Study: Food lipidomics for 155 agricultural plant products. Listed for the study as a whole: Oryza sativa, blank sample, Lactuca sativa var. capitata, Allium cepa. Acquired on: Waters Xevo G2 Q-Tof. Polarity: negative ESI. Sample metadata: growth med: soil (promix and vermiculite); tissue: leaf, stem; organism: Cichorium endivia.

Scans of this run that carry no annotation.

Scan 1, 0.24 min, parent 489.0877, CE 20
++++ (above 70% of base peak): 198.9785
+++ (30-70%): 168.0393 / 229.0580 / 285.0380 / 489.0824
++ (10-30%): 255.0341

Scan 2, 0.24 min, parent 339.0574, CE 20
++++ (above 70% of base peak): 177.0231
+++ (30-70%): 152.0727 / 173.0007

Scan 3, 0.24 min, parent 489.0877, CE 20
++++ (above 70% of base peak): 255.0213 / 283.0244
+++ (30-70%): 188.9961

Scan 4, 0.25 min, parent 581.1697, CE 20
++++ (above 70% of base peak): 175.0441
+++ (30-70%): 151.0370 / 187.0396 / 217.0420 / 369.1040 / 470.1343
++ (10-30%): 125.0252 / 143.0039 / 175.0798 / 176.0473 / 194.0544 / 260.0754 / 384.9880 / 545.1596

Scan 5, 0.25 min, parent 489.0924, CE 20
++++ (above 70% of base peak): 227.0299
+++ (30-70%): 137.0102 / 211.0424 / 255.0332 / 284.0414 / 359.2245
++ (10-30%): 193.0175 / 257.0494 / 285.0421

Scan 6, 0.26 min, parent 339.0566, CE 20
++++ (above 70% of base peak): 177.0183
+++ (30-70%): 123.6922

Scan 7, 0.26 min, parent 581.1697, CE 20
++++ (above 70% of base peak): 193.0477
+++ (30-70%): 165.0524 / 175.0504 / 189.0032 / 217.0523
++ (10-30%): 151.0434 / 213.0572 / 343.2184

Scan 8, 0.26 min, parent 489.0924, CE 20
++++ (above 70% of base peak): 121.0412 / 255.0322
+++ (30-70%): 227.0356 / 284.0360 / 285.0182 / 286.0508 / 314.1010

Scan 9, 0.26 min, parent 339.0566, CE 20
++++ (above 70% of base peak): 173.0118 / 190.0290
+++ (30-70%): 143.0485

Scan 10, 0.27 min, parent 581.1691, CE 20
++++ (above 70% of base peak): 151.0389
++ (10-30%): 129.0228 / 175.0426 / 193.0614 / 217.0542 / 218.0222 / 247.0577 / 369.1169
+ (below 10%): 107.0505 / 189.0627 / 205.0606 / 215.0794 / 295.0756 / 370.0892

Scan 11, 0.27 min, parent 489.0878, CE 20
++++ (above 70% of base peak): 284.0337
+++ (30-70%): 187.0368 / 256.9939 / 285.0297
++ (10-30%): 255.0425 / 415.1559 / 447.2625

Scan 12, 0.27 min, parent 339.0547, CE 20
++++ (above 70% of base peak): 151.0384 / 283.7488
